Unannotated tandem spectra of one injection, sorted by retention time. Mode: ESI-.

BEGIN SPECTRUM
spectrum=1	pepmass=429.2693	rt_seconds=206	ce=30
peak_mz	relative abundance
429.2733	999
385.2373	981
367.2680	342
130.0849	204
61.9867	112
END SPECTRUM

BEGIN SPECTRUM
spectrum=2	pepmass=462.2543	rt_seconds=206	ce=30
peak_mz	relative abundance
399.2537	999
61.9884	129
259.1932	88
282.1729	69
116.0696	59
END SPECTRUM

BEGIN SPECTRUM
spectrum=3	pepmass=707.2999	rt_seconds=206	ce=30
peak_mz	relative abundance
707.3046	999
415.1388	984
397.1330	578
671.3358	56
END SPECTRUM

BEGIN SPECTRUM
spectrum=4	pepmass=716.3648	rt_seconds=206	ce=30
peak_mz	relative abundance
397.1355	999
61.9891	789
398.1457	353
716.3615	316
415.1534	240
415.1291	120
END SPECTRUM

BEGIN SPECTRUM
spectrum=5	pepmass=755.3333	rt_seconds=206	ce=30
peak_mz	relative abundance
695.3130	999
695.3727	78
437.1182	52
357.2006	35
419.1092	28
693.1127	26
275.2040	19
397.1355	15
END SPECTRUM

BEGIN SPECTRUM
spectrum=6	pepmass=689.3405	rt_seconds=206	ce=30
peak_mz	relative abundance
653.3760	999
END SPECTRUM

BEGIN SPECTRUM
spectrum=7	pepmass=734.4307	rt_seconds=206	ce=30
peak_mz	relative abundance
397.1343	999
398.1382	751
674.3442	409
415.1444	331
416.1446	237
275.2006	223
276.2014	195
61.9884	50
235.0815	26
287.0762	25
305.0826	19
119.0322	13
236.0895	11
89.0234	11
179.0542	11
END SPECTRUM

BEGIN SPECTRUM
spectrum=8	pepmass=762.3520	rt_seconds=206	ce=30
peak_mz	relative abundance
61.9889	999
398.1331	314
702.3666	190
399.1418	143
397.1251	143
415.1506	117
302.2297	100
416.1634	58
276.2091	48
275.1909	48
END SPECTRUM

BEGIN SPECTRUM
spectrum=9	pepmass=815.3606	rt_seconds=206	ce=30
peak_mz	relative abundance
695.3121	999
141.0153	77
673.3409	70
357.2019	58
695.3850	54
755.3459	37
437.1124	14
397.1285	14
END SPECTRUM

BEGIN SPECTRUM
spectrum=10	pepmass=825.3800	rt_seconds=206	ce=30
peak_mz	relative abundance
151.0246	999
807.2125	79
150.5597	17
END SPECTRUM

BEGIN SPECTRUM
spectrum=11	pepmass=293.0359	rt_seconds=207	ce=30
peak_mz	relative abundance
151.0246	999
189.0297	124
112.9872	96
68.9967	50
END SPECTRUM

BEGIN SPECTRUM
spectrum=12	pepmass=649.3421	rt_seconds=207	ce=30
peak_mz	relative abundance
397.1431	999
251.2020	954
415.1435	681
397.1254	400
END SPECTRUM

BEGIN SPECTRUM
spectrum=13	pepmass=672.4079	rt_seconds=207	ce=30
peak_mz	relative abundance
672.4135	999
262.0897	320
416.1424	221
415.1426	220
654.3876	194
144.0653	181
398.1327	156
654.4122	125
397.1320	70
188.0605	59
409.3240	55
170.0482	39
119.0370	35
190.0708	30
670.2656	28
132.0722	28
274.1803	27
273.1821	27
229.1924	25
190.0642	22
132.0647	19
274.1978	18
409.3042	11
113.0260	6
END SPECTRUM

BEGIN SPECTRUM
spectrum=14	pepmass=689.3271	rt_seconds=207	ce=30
peak_mz	relative abundance
689.3521	999
689.3284	363
END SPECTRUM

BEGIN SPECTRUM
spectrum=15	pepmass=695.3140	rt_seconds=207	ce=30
peak_mz	relative abundance
695.3137	999
419.1057	252
END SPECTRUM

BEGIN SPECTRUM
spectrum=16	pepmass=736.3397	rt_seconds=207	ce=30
peak_mz	relative abundance
61.9886	999
397.1323	73
736.3350	70
418.1525	64
398.1364	59
416.1481	34
711.3019	33
399.1331	31
399.1469	27
676.3570	26
276.2034	20
415.1520	19
676.3331	16
417.1449	14
415.1353	14
277.2047	13
417.1631	13
END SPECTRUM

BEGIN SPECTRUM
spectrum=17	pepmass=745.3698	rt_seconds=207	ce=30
peak_mz	relative abundance
397.1292	999
287.2017	586
415.1339	317
61.9892	109
397.1537	69
END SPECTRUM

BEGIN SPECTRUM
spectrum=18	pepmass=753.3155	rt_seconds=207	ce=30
peak_mz	relative abundance
693.2900	999
437.1109	933
693.3400	353
78.9172	198
END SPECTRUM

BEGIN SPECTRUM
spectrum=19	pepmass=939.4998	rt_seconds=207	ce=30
peak_mz	relative abundance
265.1459	999
265.1605	256
879.3013	93
END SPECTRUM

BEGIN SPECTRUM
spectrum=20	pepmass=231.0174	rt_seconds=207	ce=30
peak_mz	relative abundance
151.0198	999
END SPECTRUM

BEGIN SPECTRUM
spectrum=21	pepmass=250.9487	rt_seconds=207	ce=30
peak_mz	relative abundance
61.9885	999
109.9346	403
150.0207	377
151.0306	283
END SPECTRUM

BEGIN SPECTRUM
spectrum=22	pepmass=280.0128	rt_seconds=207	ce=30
peak_mz	relative abundance
122.0217	999
61.9920	950
78.0376	799
122.0360	666
END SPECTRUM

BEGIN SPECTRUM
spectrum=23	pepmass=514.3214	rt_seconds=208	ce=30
peak_mz	relative abundance
470.3026	999
514.3284	257
470.2690	158
484.3109	71
186.1213	22
END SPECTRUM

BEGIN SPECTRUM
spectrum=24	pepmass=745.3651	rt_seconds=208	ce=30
peak_mz	relative abundance
397.1376	999
415.1398	936
287.1999	566
397.1170	250
685.3301	109
685.3522	109
END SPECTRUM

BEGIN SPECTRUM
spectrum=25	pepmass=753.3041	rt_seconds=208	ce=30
peak_mz	relative abundance
693.3069	999
437.1118	925
415.1406	129
END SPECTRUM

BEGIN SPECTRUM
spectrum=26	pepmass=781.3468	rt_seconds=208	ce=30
peak_mz	relative abundance
721.3044	999
721.3402	705
END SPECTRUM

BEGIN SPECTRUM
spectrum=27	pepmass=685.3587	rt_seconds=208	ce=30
peak_mz	relative abundance
397.1355	999
625.3433	439
415.1392	334
227.2021	96
161.0449	58
235.0859	55
143.0351	49
305.1055	36
287.2144	34
243.2127	32
287.2002	30
179.0573	27
113.0268	27
305.0872	27
275.2130	25
611.3135	25
101.0241	20
397.1622	20
275.2025	17
END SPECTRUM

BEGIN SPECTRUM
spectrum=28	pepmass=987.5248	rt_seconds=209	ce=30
peak_mz	relative abundance
987.5143	999
937.4913	942
969.5412	319
END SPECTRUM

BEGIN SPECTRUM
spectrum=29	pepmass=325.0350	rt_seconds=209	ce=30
peak_mz	relative abundance
59.0168	999
124.0049	724
END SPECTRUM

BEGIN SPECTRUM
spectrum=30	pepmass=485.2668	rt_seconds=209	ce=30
peak_mz	relative abundance
485.2624	999
201.0231	271
403.1848	202
300.1583	175
343.0261	37
202.1049	29
END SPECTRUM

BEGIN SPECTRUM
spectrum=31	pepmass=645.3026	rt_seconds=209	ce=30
peak_mz	relative abundance
415.1411	999
247.1669	771
397.1396	489
END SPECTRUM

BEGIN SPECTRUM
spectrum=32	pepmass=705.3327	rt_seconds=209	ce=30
peak_mz	relative abundance
397.1302	999
415.1367	545
645.3104	340
247.1744	105
415.1648	68
END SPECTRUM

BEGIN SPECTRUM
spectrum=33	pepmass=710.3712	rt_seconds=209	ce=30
peak_mz	relative abundance
61.9889	999
397.1396	732
249.1806	386
415.1462	299
398.1414	195
397.1229	195
252.2057	156
400.1446	98
END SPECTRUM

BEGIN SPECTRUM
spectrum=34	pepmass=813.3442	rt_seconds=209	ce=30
peak_mz	relative abundance
693.2936	999
753.3030	520
693.3099	500
61.9884	448
437.1049	198
END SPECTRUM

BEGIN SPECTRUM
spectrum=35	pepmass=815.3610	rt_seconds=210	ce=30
peak_mz	relative abundance
695.3228	999
815.3682	252
695.2832	232
695.3060	232
141.0189	230
755.3547	218
397.1243	105
357.2026	100
141.0112	42
116.9739	38
END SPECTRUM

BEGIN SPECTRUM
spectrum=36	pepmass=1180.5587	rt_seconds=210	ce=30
peak_mz	relative abundance
1180.5492	999
1108.5653	181
END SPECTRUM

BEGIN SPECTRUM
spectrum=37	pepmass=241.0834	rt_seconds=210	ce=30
peak_mz	relative abundance
59.0153	999
87.0107	809
114.9678	697
61.9905	512
END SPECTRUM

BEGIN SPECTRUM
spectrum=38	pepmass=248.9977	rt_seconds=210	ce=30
peak_mz	relative abundance
248.9789	999
END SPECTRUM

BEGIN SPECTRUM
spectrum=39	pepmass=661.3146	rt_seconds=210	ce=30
peak_mz	relative abundance
661.3069	999
END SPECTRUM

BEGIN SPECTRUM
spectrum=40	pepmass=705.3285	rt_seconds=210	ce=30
peak_mz	relative abundance
397.1366	999
415.1396	588
247.1707	164
645.2946	94
247.1534	58
235.0719	56
89.0250	46
305.0870	21
END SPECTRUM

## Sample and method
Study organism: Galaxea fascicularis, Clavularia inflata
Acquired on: ABI Sciex 6600 TripleTOF
Preparation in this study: Frozen holobiont ground, extracted with methanol/acetonitrile/water (2:2:1), dried, reconstituted in acetonitrile/water; HILIC (BEH Amide) LC-MS/MS on TripleTOF 6600, IDA, positive and negative modes.
Method: HILIC, negative mode
Treatment: heat stress (33 °C)
Material: whole coral holobiont
Time: 72 h
Project: Lineage-Specific Thermal Tolerance Mechanisms in Stony and Soft Corals: Insights from Photophysiology and Metabolomics
Accession: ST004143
